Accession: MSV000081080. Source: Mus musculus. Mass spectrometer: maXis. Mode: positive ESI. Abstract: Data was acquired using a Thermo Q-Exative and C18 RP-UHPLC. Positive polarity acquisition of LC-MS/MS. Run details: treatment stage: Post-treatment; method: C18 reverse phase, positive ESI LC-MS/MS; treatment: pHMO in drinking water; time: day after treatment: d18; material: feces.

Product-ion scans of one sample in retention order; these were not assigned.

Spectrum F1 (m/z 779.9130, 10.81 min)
{230.1654, 0.02} {366.7664, 0.02} {374.2436, 0.02} {388.2644, 0.03} {424.2975, 0.03} {439.2915, 0.02} {593.4273, 0.02} {667.5041, 0.05} {667.8374, 0.05} {668.1588, 0.03} {668.2008, 0.03} {716.2067, 0.03} {730.8755, 0.04} {731.2106, 0.07} {731.5445, 0.07} {731.8867, 0.05} {732.2131, 0.03} {779.9150, 1.00}

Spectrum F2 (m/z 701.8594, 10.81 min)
{108.0911, 0.03} {117.0987, 0.02} {157.1338, 0.02} {244.1864, 0.02} {375.2680, 0.03} {409.2935, 0.03} {447.3241, 0.03} {460.3262, 0.04} {467.3477, 0.03} {489.3561, 0.02} {496.3741, 0.03} {505.3685, 0.03} {679.5170, 0.04} {682.5124, 0.05} {682.8381, 0.03} {699.9940, 0.03} {700.2479, 0.02} {701.8593, 1.00}

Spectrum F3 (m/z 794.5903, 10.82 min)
{338.2222, 0.03} {374.2517, 0.03} {380.2673, 0.04} {417.2976, 0.04} {417.7946, 0.03} {490.3362, 0.03} {497.3596, 0.03} {665.4999, 0.03} {667.8348, 0.05} {701.5328, 0.03} {716.2109, 0.03} {716.8685, 0.04} {717.2112, 0.03} {731.2224, 0.03} {745.8912, 0.06} {746.2277, 0.04} {750.2684, 0.03} {794.5916, 1.00}

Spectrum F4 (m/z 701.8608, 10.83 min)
{117.0990, 0.02} {380.2822, 0.02} {389.2780, 0.02} {402.2848, 0.01} {409.2915, 0.03} {431.3061, 0.01} {431.8099, 0.02} {433.3057, 0.01} {438.3305, 0.01} {447.3275, 0.01} {460.3376, 0.02} {467.3436, 0.01} {496.3907, 0.01} {671.2448, 0.02} {682.5082, 0.03} {682.8447, 0.01} {696.5174, 0.01} {701.8611, 1.00}

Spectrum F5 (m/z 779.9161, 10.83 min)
{175.1461, 0.02} {186.1382, 0.03} {344.2534, 0.02} {380.2779, 0.02} {409.7807, 0.02} {505.3723, 0.02} {548.3888, 0.03} {621.4658, 0.03} {667.5007, 0.03} {667.8322, 0.03} {668.1737, 0.02} {701.8521, 0.02} {716.1973, 0.04} {716.5338, 0.02} {730.8844, 0.05} {731.2187, 0.06} {731.5486, 0.06} {779.9153, 1.00}

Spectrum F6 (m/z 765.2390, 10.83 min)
{351.2435, 0.02} {409.2942, 0.03} {439.3163, 0.02} {444.8086, 0.03} {447.3213, 0.03} {482.8456, 0.03} {496.3553, 0.03} {505.3718, 0.03} {667.5009, 0.02} {716.2001, 0.12} {716.5362, 0.24} {716.8751, 0.18} {717.2019, 0.08} {717.5485, 0.03} {717.8810, 0.03} {745.5501, 0.03} {746.2208, 0.03} {765.2391, 1.00}

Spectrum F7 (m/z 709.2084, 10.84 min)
{186.1405, 0.28} {361.2461, 0.25} {366.2512, 0.24} {380.2744, 0.24} {395.2804, 0.38} {409.2924, 0.25} {424.2986, 0.30} {438.3171, 0.34} {447.3229, 0.29} {453.3279, 0.35} {496.8699, 0.25} {512.3784, 0.24} {540.3848, 0.24} {569.9139, 0.24} {667.5020, 1.00} {667.8350, 0.57} {668.1738, 0.36} {686.8462, 0.29}

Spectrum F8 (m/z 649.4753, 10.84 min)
{117.0993, 0.14} {144.0844, 0.11} {331.2395, 0.11} {332.2389, 0.07} {344.2492, 0.10} {345.2301, 0.08} {360.2393, 0.08} {366.2379, 0.08} {374.2578, 0.10} {380.2717, 0.13} {417.2889, 0.13} {489.3450, 0.07} {527.3892, 0.08} {534.3906, 0.10} {628.5267, 0.09} {647.0195, 0.08} {647.4700, 0.13} {649.4772, 1.00}

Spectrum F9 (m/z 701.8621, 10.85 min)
{117.0995, 0.01} {179.1299, 0.01} {380.2693, 0.01} {389.2775, 0.01} {402.2820, 0.01} {409.2954, 0.01} {431.3093, 0.01} {433.3095, 0.01} {438.3181, 0.02} {460.8288, 0.01} {467.3491, 0.01} {518.8755, 0.01} {525.3865, 0.01} {547.4063, 0.01} {607.4487, 0.01} {679.5075, 0.01} {682.5067, 0.02} {701.8621, 1.00}

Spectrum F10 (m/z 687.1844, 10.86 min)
{117.0997, 0.03} {322.7307, 0.02} {351.2468, 0.02} {380.2694, 0.04} {409.2972, 0.02} {447.3246, 0.03} {496.3602, 0.03} {505.3679, 0.02} {525.3830, 0.02} {621.4587, 0.03} {667.5029, 0.13} {667.8325, 0.15} {668.1650, 0.06} {668.4968, 0.02} {671.2363, 0.03} {682.8639, 0.02} {683.5159, 0.03} {687.1851, 1.00}

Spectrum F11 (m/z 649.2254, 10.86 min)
{89.0620, 0.08} {117.0989, 0.06} {133.0975, 0.07} {159.0152, 0.07} {377.9340, 0.06} {382.7533, 0.07} {454.8397, 0.06} {468.8288, 0.07} {518.7167, 0.06} {555.4030, 0.09} {563.4185, 0.09} {606.4260, 0.09} {621.4529, 0.09} {631.0516, 0.07} {644.8450, 0.09} {646.8608, 0.07} {647.4826, 0.18} {649.2253, 1.00}

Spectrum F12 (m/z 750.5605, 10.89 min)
{380.2708, 0.03} {409.2916, 0.03} {446.3117, 0.03} {496.3613, 0.03} {505.3626, 0.03} {563.4123, 0.03} {701.5289, 0.12} {701.8580, 0.17} {702.1921, 0.14} {702.5230, 0.10} {702.8601, 0.03} {707.7783, 0.04} {719.0261, 0.05} {730.8632, 0.05} {731.2183, 0.03} {731.5500, 0.03} {731.8865, 0.03} {750.5606, 1.00}

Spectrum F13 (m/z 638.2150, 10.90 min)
{117.0974, 0.08} {305.1801, 0.11} {310.8729, 0.08} {364.9485, 0.08} {388.2715, 0.12} {402.2878, 0.08} {403.2642, 0.08} {419.2895, 0.10} {446.3141, 0.11} {482.3498, 0.12} {483.3416, 0.10} {525.8893, 0.09} {554.4086, 0.09} {584.9363, 0.09} {606.4291, 0.08} {614.5339, 0.08} {635.2367, 0.08} {638.2170, 1.00}

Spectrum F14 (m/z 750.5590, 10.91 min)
{117.0980, 0.02} {175.1404, 0.02} {233.1976, 0.03} {380.2837, 0.02} {409.2919, 0.02} {438.3291, 0.02} {475.3391, 0.02} {482.3415, 0.02} {511.8654, 0.02} {554.4026, 0.02} {701.5233, 0.07} {701.8579, 0.14} {701.9745, 0.02} {702.1924, 0.14} {702.5319, 0.02} {702.8528, 0.02} {731.5408, 0.02} {750.5591, 1.00}

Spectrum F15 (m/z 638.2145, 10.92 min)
{117.0945, 0.11} {158.9717, 0.15} {225.1196, 0.11} {317.1885, 0.11} {387.2684, 0.11} {415.3045, 0.14} {431.3113, 0.10} {441.2957, 0.11} {468.8245, 0.11} {469.3278, 0.11} {480.6713, 0.13} {496.3544, 0.14} {519.3707, 0.10} {569.8957, 0.11} {572.0735, 0.10} {621.4590, 0.10} {633.6829, 0.11} {638.2151, 1.00}

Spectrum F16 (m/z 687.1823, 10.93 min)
{117.0988, 0.01} {380.2711, 0.01} {389.2769, 0.01} {409.2940, 0.02} {409.7966, 0.01} {438.3176, 0.03} {447.3221, 0.01} {467.3402, 0.01} {467.8434, 0.01} {496.3653, 0.02} {496.8699, 0.01} {505.3694, 0.01} {525.3845, 0.01} {563.4150, 0.01} {621.4617, 0.01} {679.5085, 0.01} {685.4946, 0.03} {687.1821, 1.00}

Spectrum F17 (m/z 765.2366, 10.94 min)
{351.2448, 0.02} {409.2954, 0.02} {410.2861, 0.01} {467.3372, 0.01} {468.3235, 0.01} {497.3542, 0.02} {584.4178, 0.02} {613.4454, 0.01} {679.4983, 0.01} {687.1696, 0.02} {701.5157, 0.02} {701.8553, 0.02} {716.1978, 0.01} {716.5291, 0.02} {716.8658, 0.01} {717.2144, 0.01} {717.5231, 0.01} {765.2364, 1.00}

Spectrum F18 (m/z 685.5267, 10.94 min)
{117.0982, 0.42} {186.1360, 0.34} {351.2503, 0.44} {371.2633, 0.41} {380.2687, 0.52} {389.2767, 1.00} {409.2938, 0.60} {438.3175, 0.93} {438.8179, 0.49} {447.3228, 0.73} {467.3390, 0.59} {467.8402, 0.47} {496.8633, 0.41} {505.3659, 0.62} {563.4163, 0.63} {621.4586, 0.62} {679.5037, 0.87} {682.5016, 0.55}

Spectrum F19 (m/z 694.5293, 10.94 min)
{175.1457, 0.62} {186.1375, 0.63} {233.1924, 0.59} {351.2547, 0.68} {375.2571, 0.60} {402.2848, 0.76} {409.2923, 0.74} {431.3051, 0.70} {433.3065, 0.64} {438.3180, 0.84} {447.3253, 0.79} {460.3317, 0.89} {467.3381, 0.86} {489.3565, 0.99} {491.3458, 0.66} {518.3802, 0.68} {665.4870, 0.72} {692.5106, 1.00}

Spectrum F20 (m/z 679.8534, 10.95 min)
{117.0993, 0.49} {313.2180, 0.33} {351.2468, 0.40} {380.2690, 0.60} {389.2808, 0.43} {409.2921, 0.55} {409.7953, 0.30} {438.3196, 1.00} {438.8175, 0.31} {447.3236, 0.48} {467.3387, 0.44} {496.3622, 0.50} {496.8597, 0.43} {505.3696, 0.29} {525.3854, 0.49} {545.4064, 0.26} {554.4051, 0.28} {621.4520, 0.31}

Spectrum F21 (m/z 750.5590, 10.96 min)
{117.0993, 0.02} {388.7682, 0.01} {389.2751, 0.02} {409.2956, 0.01} {417.2881, 0.02} {447.3226, 0.02} {467.3333, 0.02} {489.3635, 0.01} {504.3631, 0.02} {505.3687, 0.01} {540.3867, 0.01} {547.4039, 0.02} {686.8459, 0.01} {695.5040, 0.02} {701.5142, 0.02} {701.8591, 0.04} {702.1931, 0.05} {750.5593, 1.00}

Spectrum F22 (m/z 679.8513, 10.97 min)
{117.0981, 0.43} {175.1436, 0.35} {233.1914, 0.33} {331.2332, 0.29} {351.2467, 0.56} {380.2709, 1.00} {389.2783, 0.75} {409.2927, 0.52} {438.3168, 0.91} {438.8178, 0.35} {447.3230, 0.60} {467.3382, 0.85} {496.3585, 0.30} {505.3667, 0.46} {525.8860, 0.28} {554.4025, 0.29} {554.9127, 0.30} {574.9193, 0.29}

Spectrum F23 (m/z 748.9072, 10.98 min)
{117.0974, 0.24} {175.1456, 0.19} {380.2722, 0.24} {389.2740, 0.19} {409.2952, 0.22} {438.3155, 0.25} {446.3101, 0.29} {504.3628, 0.19} {505.3668, 0.18} {525.8935, 0.23} {562.4042, 0.27} {701.5223, 0.89} {701.8594, 0.69} {702.1900, 1.00} {702.5268, 0.30} {745.2135, 0.35} {746.2220, 0.19} {746.5661, 0.29}

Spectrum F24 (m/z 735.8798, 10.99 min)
{424.3015, 0.01} {424.8010, 0.01} {438.3102, 0.02} {447.3205, 0.02} {482.3430, 0.01} {489.3418, 0.01} {505.3623, 0.01} {511.3598, 0.02} {540.3842, 0.02} {621.4509, 0.01} {686.8450, 0.08} {687.1787, 0.08} {687.5103, 0.11} {687.8508, 0.03} {688.1808, 0.03} {733.5407, 0.02} {733.7816, 0.02} {735.8798, 1.00}

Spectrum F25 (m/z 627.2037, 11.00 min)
{117.0965, 0.10} {159.0889, 0.10} {201.0220, 0.10} {256.0685, 0.10} {348.2376, 0.10} {379.2533, 0.11} {389.2752, 0.13} {409.3162, 0.14} {426.2191, 0.13} {431.7985, 0.12} {457.0936, 0.12} {483.8387, 0.10} {525.8748, 0.11} {621.4487, 0.12} {623.4133, 0.14} {623.7603, 0.12} {624.4236, 0.18} {627.2013, 1.00}

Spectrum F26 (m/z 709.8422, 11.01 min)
{674.7376, 0.04} {686.7281, 0.05} {686.8431, 0.81} {687.1786, 1.00} {687.5107, 0.71} {687.8504, 0.36} {688.1783, 0.12} {688.5059, 0.12} {696.9841, 0.06} {706.1917, 0.07} {706.5396, 0.07} {706.8445, 0.07} {706.8958, 0.05} {707.1887, 0.07} {707.5128, 0.08} {707.7673, 0.07} {707.8517, 0.05} {708.0087, 0.08}

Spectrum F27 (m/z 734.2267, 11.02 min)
{157.1110, 0.10} {366.2476, 0.12} {395.2766, 0.13} {409.2897, 0.10} {419.2827, 0.08} {438.3070, 0.08} {447.3192, 0.08} {453.3221, 0.10} {496.3501, 0.08} {496.8537, 0.08} {540.3908, 0.12} {569.4078, 0.08} {686.8438, 1.00} {687.1772, 0.87} {687.5110, 0.74} {687.8470, 0.22} {688.1833, 0.13} {731.1925, 0.12}

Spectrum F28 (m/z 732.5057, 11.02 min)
{380.2710, 0.15} {395.2769, 0.13} {402.2780, 0.11} {409.2906, 0.10} {419.2870, 0.13} {424.2950, 0.20} {447.3191, 0.15} {453.3152, 0.13} {482.3491, 0.12} {489.3579, 0.10} {505.3648, 0.13} {511.3672, 0.09} {540.8857, 0.09} {686.8428, 0.93} {687.1789, 1.00} {687.5123, 0.63} {687.8465, 0.36} {688.1786, 0.13}

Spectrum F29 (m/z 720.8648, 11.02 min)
{179.1232, 0.04} {353.2562, 0.04} {409.2896, 0.05} {431.8147, 0.04} {437.2954, 0.05} {467.3409, 0.06} {576.4147, 0.04} {621.4417, 0.04} {701.5184, 0.14} {701.8517, 0.12} {702.1897, 0.07} {717.1816, 0.05} {718.5168, 0.04} {718.7612, 0.07} {719.0054, 0.04} {719.1974, 0.04} {719.2589, 0.04} {720.8664, 1.00}

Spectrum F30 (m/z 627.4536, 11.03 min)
{90.9795, 0.33} {146.9283, 0.26} {153.1178, 0.25} {157.1289, 0.22} {273.2132, 0.25} {295.9877, 0.26} {354.9980, 0.29} {402.2956, 0.27} {421.2752, 0.23} {423.3138, 0.25} {444.6534, 0.24} {460.3421, 0.23} {483.3406, 0.26} {488.8441, 0.24} {534.8726, 0.23} {611.4481, 0.23} {623.9882, 0.23} {627.4512, 1.00}

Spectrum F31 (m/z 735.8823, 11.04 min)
{366.2534, 0.01} {395.2755, 0.01} {424.2998, 0.01} {453.3210, 0.02} {453.8251, 0.01} {482.3450, 0.01} {505.3687, 0.01} {511.8693, 0.01} {651.4692, 0.01} {679.5095, 0.01} {686.8431, 0.04} {687.1803, 0.05} {687.5159, 0.04} {687.8572, 0.03} {688.1769, 0.01} {733.2835, 0.01} {733.5367, 0.01} {735.8816, 1.00}

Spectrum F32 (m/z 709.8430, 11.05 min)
{513.3708, 0.04} {546.4008, 0.04} {675.4835, 0.04} {686.8450, 0.94} {687.1800, 1.00} {687.5133, 0.54} {687.8508, 0.33} {688.1808, 0.13} {688.5142, 0.05} {691.5978, 0.04} {706.1910, 0.13} {706.5283, 0.26} {706.8622, 0.19} {707.2015, 0.09} {707.5146, 0.04} {707.7725, 0.07} {708.0127, 0.09} {708.2727, 0.09}

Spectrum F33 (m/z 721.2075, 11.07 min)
{99.0872, 0.02} {175.1468, 0.01} {233.1963, 0.01} {380.2704, 0.02} {389.2799, 0.03} {402.2865, 0.02} {402.7885, 0.02} {489.3553, 0.02} {505.3740, 0.01} {525.3805, 0.02} {606.4506, 0.01} {607.4464, 0.01} {701.5277, 0.02} {701.8578, 0.02} {702.2018, 0.02} {718.5105, 0.01} {718.7068, 0.01} {721.2094, 1.00}

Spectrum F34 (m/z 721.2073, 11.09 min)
{117.1003, 0.01} {233.1878, 0.01} {313.2150, 0.02} {371.2640, 0.01} {373.2646, 0.01} {375.2614, 0.02} {380.7855, 0.01} {409.2968, 0.01} {438.3210, 0.01} {447.3250, 0.01} {460.3267, 0.02} {467.3406, 0.01} {489.8574, 0.01} {496.3629, 0.01} {547.4016, 0.01} {549.4044, 0.01} {701.5223, 0.01} {721.2072, 1.00}

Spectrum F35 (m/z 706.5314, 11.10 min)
{102.0758, 0.03} {117.1015, 0.03} {293.2051, 0.03} {380.2689, 0.03} {389.2737, 0.03} {409.2932, 0.03} {438.3197, 0.04} {445.3104, 0.03} {467.3336, 0.03} {468.3452, 0.03} {496.3584, 0.04} {563.4092, 0.03} {686.8489, 0.19} {687.1844, 0.13} {687.5131, 0.23} {687.8484, 0.04} {702.8438, 0.04} {706.5289, 1.00}

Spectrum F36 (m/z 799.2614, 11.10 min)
{157.1336, 0.04} {233.1856, 0.03} {417.2951, 0.03} {461.3274, 0.03} {519.3804, 0.04} {679.5116, 0.05} {686.8486, 0.04} {687.1679, 0.04} {687.5086, 0.05} {687.8467, 0.04} {735.5607, 0.04} {735.8846, 0.03} {750.5732, 0.05} {750.9008, 0.07} {751.2280, 0.03} {751.5481, 0.05} {751.8900, 0.04} {799.2604, 1.00}

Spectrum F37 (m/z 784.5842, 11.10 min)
{157.1316, 0.03} {380.2719, 0.03} {395.2776, 0.03} {424.8024, 0.03} {468.3271, 0.03} {475.3299, 0.03} {496.3622, 0.03} {504.8535, 0.04} {505.3629, 0.03} {525.3837, 0.03} {709.5201, 0.03} {735.5488, 0.07} {735.8876, 0.16} {736.2169, 0.09} {736.5502, 0.07} {736.8712, 0.03} {737.2347, 0.04} {784.5867, 1.00}

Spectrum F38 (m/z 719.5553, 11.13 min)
{99.0899, 0.65} {117.0985, 0.56} {175.1433, 0.71} {342.2390, 0.61} {344.2363, 0.57} {351.2421, 0.55} {371.2615, 0.58} {402.2884, 0.81} {409.3005, 0.62} {429.3093, 0.54} {431.8105, 0.58} {438.3152, 0.68} {460.3299, 0.66} {467.3447, 0.76} {489.3548, 0.72} {489.8580, 0.78} {525.3906, 0.66} {621.4570, 1.00}

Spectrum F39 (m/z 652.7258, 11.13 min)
{296.1164, 0.06} {344.2480, 0.06} {366.7631, 0.07} {402.2835, 0.08} {403.2756, 0.06} {431.3095, 0.08} {432.3026, 0.09} {439.2898, 0.08} {450.2998, 0.06} {459.3261, 0.10} {483.8502, 0.07} {497.3475, 0.07} {505.3825, 0.06} {555.8928, 0.05} {562.3961, 0.05} {591.2017, 0.06} {638.6628, 0.06} {652.7279, 1.00}

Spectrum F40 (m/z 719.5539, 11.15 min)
{99.0853, 0.51} {373.2612, 0.61} {389.2786, 0.78} {409.2963, 0.48} {431.3055, 0.73} {433.3110, 0.49} {438.3159, 0.76} {447.3204, 1.00} {467.3395, 0.59} {467.8408, 0.45} {489.3496, 0.60} {496.3615, 0.69} {505.3654, 0.60} {518.3720, 0.73} {525.8956, 0.46} {563.4118, 0.52} {607.4449, 0.55} {621.4531, 0.63}

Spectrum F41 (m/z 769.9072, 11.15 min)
{115.0808, 0.03} {175.1448, 0.03} {409.2983, 0.02} {417.2794, 0.02} {418.2914, 0.02} {431.3086, 0.03} {504.3551, 0.02} {706.5212, 0.02} {720.8704, 0.06} {721.2068, 0.11} {721.5425, 0.15} {721.8751, 0.02} {722.2068, 0.03} {722.2152, 0.04} {722.5374, 0.02} {737.5457, 0.02} {766.2267, 0.02} {769.9059, 1.00}

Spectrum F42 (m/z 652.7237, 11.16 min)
{89.0672, 0.07} {217.1407, 0.06} {324.1983, 0.05} {338.2190, 0.06} {381.7520, 0.06} {417.9499, 0.06} {453.3245, 0.05} {459.9944, 0.06} {475.3335, 0.05} {482.3504, 0.10} {533.3679, 0.06} {533.3990, 0.06} {541.3729, 0.07} {567.3712, 0.06} {595.0884, 0.05} {609.4123, 0.05} {649.2134, 0.11} {652.7265, 1.00}

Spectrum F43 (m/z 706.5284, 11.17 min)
{117.0972, 0.01} {389.2756, 0.02} {409.2923, 0.01} {409.7867, 0.01} {438.3125, 0.02} {438.8145, 0.01} {447.3189, 0.03} {467.3387, 0.02} {467.8400, 0.01} {496.3605, 0.02} {496.8604, 0.01} {505.3668, 0.02} {525.3796, 0.01} {621.4614, 0.01} {679.5089, 0.01} {686.8501, 0.01} {687.1786, 0.01} {706.5278, 1.00}

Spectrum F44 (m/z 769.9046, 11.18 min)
{237.1794, 0.02} {347.2275, 0.02} {380.2674, 0.02} {409.2895, 0.02} {417.2859, 0.03} {447.3251, 0.02} {460.3333, 0.02} {467.3384, 0.02} {489.3369, 0.02} {504.8578, 0.02} {505.3614, 0.02} {706.5293, 0.02} {720.8740, 0.07} {721.2020, 0.16} {721.5350, 0.10} {721.8733, 0.06} {722.2012, 0.04} {769.9041, 1.00}

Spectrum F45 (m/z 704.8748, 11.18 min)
{117.0983, 0.51} {186.1361, 0.56} {351.2483, 0.60} {380.2691, 0.71} {389.2776, 0.75} {409.2934, 0.84} {409.7961, 0.56} {438.3129, 1.00} {438.8176, 0.54} {447.3201, 0.92} {467.3383, 0.79} {467.8376, 0.52} {496.3563, 0.69} {505.3683, 0.50} {563.4130, 0.70} {621.4543, 0.66} {679.5057, 0.57} {701.8575, 0.57}

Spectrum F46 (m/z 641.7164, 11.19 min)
{81.0761, 0.10} {87.0503, 0.10} {165.0337, 0.07} {191.1432, 0.08} {266.9961, 0.08} {301.6966, 0.07} {327.2465, 0.08} {351.2718, 0.08} {357.8000, 0.07} {363.2507, 0.08} {373.2549, 0.09} {387.2671, 0.07} {391.2617, 0.07} {401.9375, 0.09} {446.1562, 0.07} {478.3755, 0.08} {635.9548, 0.12} {641.7180, 1.00}

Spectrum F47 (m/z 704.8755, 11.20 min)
{117.0980, 0.51} {351.2446, 0.42} {371.2645, 0.52} {389.2747, 0.71} {409.2913, 0.72} {409.7923, 0.41} {438.3136, 0.95} {438.8170, 0.47} {447.3226, 0.66} {467.3393, 1.00} {467.8386, 0.67} {496.3620, 0.87} {496.8625, 0.49} {505.3691, 0.46} {525.3818, 0.73} {621.4576, 0.74} {679.5052, 0.79} {701.8574, 0.38}

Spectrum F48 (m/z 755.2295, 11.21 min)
{350.2332, 0.04} {438.3199, 0.03} {467.3432, 0.03} {540.8763, 0.03} {679.5181, 0.06} {705.8021, 0.03} {706.1929, 0.18} {706.5266, 0.29} {706.8625, 0.25} {707.1956, 0.14} {707.5359, 0.05} {707.8613, 0.04} {722.2552, 0.03} {735.5472, 0.03} {735.8802, 0.04} {736.5443, 0.03} {751.5480, 0.03} {755.2283, 1.00}

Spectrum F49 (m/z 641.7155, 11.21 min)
{117.0975, 0.07} {163.0070, 0.10} {175.0761, 0.07} {197.1346, 0.07} {231.0033, 0.07} {315.2082, 0.08} {351.2405, 0.08} {367.2517, 0.12} {396.2624, 0.09} {418.2883, 0.08} {425.2876, 0.08} {441.2110, 0.07} {475.3368, 0.11} {534.3636, 0.10} {534.8739, 0.07} {553.5306, 0.07} {570.9217, 0.08} {641.7141, 1.00}

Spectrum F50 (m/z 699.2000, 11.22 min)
{117.0985, 0.40} {157.1156, 0.38} {186.1355, 0.33} {313.2185, 0.44} {380.2686, 0.60} {380.7764, 0.37} {389.2775, 0.52} {409.2907, 0.82} {429.3096, 0.33} {438.3138, 0.78} {438.8180, 0.52} {447.3198, 0.87} {467.3362, 1.00} {496.3585, 0.69} {525.3820, 0.67} {525.8815, 0.39} {554.4025, 0.36} {641.4840, 0.36}

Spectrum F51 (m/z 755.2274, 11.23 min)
{366.2474, 0.02} {380.2657, 0.02} {409.7940, 0.03} {419.2856, 0.02} {424.8047, 0.02} {453.8178, 0.02} {458.3230, 0.03} {496.3596, 0.02} {496.8701, 0.02} {505.3685, 0.02} {540.3817, 0.02} {706.1954, 0.09} {706.5239, 0.14} {706.8624, 0.10} {707.1931, 0.10} {707.5322, 0.04} {735.8710, 0.02} {755.2283, 1.00}

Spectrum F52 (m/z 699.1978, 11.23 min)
{117.0965, 0.49} {186.1382, 0.48} {313.2163, 0.73} {351.2478, 0.52} {371.2608, 0.44} {380.2703, 0.71} {389.2775, 0.73} {409.2921, 0.68} {409.7928, 0.53} {438.3181, 1.00} {438.8148, 0.80} {447.3214, 0.76} {467.3388, 0.99} {496.3584, 0.89} {525.3840, 0.82} {554.4012, 0.51} {554.9102, 0.45} {679.5046, 0.55}

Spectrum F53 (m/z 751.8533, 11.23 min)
{117.0960, 0.07} {201.1405, 0.07} {389.2807, 0.07} {395.7794, 0.06} {402.7906, 0.06} {409.2893, 0.06} {453.3196, 0.09} {482.3494, 0.06} {569.9053, 0.06} {706.1919, 0.84} {706.4290, 0.06} {706.5240, 1.00} {706.8621, 0.82} {707.1965, 0.21} {707.5258, 0.12} {721.2182, 0.10} {726.5370, 0.07} {750.2147, 0.10}

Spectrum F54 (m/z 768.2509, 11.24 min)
{359.2463, 0.20} {389.2745, 0.36} {409.2897, 0.25} {475.3305, 0.26} {489.8448, 0.20} {496.3660, 0.19} {496.8662, 0.20} {505.3622, 0.23} {533.8826, 0.21} {679.5027, 0.28} {706.1906, 0.27} {706.5229, 0.21} {720.8641, 1.00} {721.2047, 0.56} {721.5338, 0.90} {721.8675, 0.54} {722.5350, 0.19} {764.5506, 0.21}

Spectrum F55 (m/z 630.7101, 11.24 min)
{158.9746, 0.17} {184.9007, 0.11} {315.1937, 0.11} {330.2119, 0.15} {375.7886, 0.13} {439.2792, 0.11} {445.2997, 0.16} {468.8065, 0.11} {483.8302, 0.12} {495.3508, 0.11} {497.8492, 0.11} {518.9157, 0.11} {519.3687, 0.16} {576.9056, 0.12} {593.2548, 0.14} {627.5348, 0.15} {629.1252, 0.12} {630.7070, 1.00}

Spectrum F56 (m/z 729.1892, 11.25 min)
{516.3600, 0.04} {706.0165, 0.05} {706.1908, 0.98} {706.5275, 1.00} {706.8588, 0.98} {707.0204, 0.04} {707.1952, 0.36} {707.5295, 0.22} {707.8611, 0.14} {711.7626, 0.06} {725.2031, 0.06} {725.5407, 0.07} {725.8801, 0.05} {726.2115, 0.04} {726.5380, 0.05} {726.8630, 0.08} {727.2086, 0.05} {727.5172, 0.05}

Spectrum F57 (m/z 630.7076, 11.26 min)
{158.9746, 0.17} {221.0176, 0.20} {226.9658, 0.08} {273.2068, 0.07} {342.2683, 0.08} {371.9177, 0.08} {375.2299, 0.07} {403.7767, 0.08} {410.2177, 0.08} {446.8238, 0.07} {475.3189, 0.11} {483.3230, 0.10} {540.3954, 0.08} {555.4071, 0.09} {567.4186, 0.08} {626.7185, 0.08} {629.0745, 0.07} {630.7078, 1.00}

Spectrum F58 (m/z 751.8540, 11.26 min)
{313.2220, 0.06} {380.2703, 0.07} {395.2727, 0.10} {424.2983, 0.07} {438.3149, 0.13} {453.3239, 0.06} {481.3247, 0.05} {482.3454, 0.07} {525.3751, 0.07} {547.8903, 0.06} {554.4036, 0.07} {563.4091, 0.06} {706.1928, 1.00} {706.5275, 0.87} {706.8613, 0.64} {707.1937, 0.29} {707.5285, 0.14} {749.5441, 0.06}

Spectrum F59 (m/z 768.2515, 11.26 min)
{233.1889, 0.22} {395.2691, 0.22} {438.3058, 0.21} {467.3381, 0.25} {475.3348, 0.22} {496.3512, 0.22} {496.8538, 0.27} {504.3675, 0.20} {504.8688, 0.20} {533.3856, 0.27} {637.4558, 0.22} {720.8715, 1.00} {721.2018, 0.70} {721.5354, 0.81} {721.8655, 0.28} {722.2053, 0.24} {753.5309, 0.21} {764.5691, 0.25}

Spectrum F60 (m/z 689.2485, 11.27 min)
{108.0901, 0.14} {146.1030, 0.11} {148.9936, 0.10} {175.1495, 0.12} {359.2603, 0.10} {424.3029, 0.15} {477.8361, 0.10} {534.8961, 0.11} {589.3293, 0.10} {613.4441, 0.11} {653.2158, 0.10} {685.7440, 0.10} {686.5096, 0.21} {686.8493, 0.38} {687.1792, 1.00} {687.3175, 0.10} {687.5132, 0.69} {689.2482, 0.63}
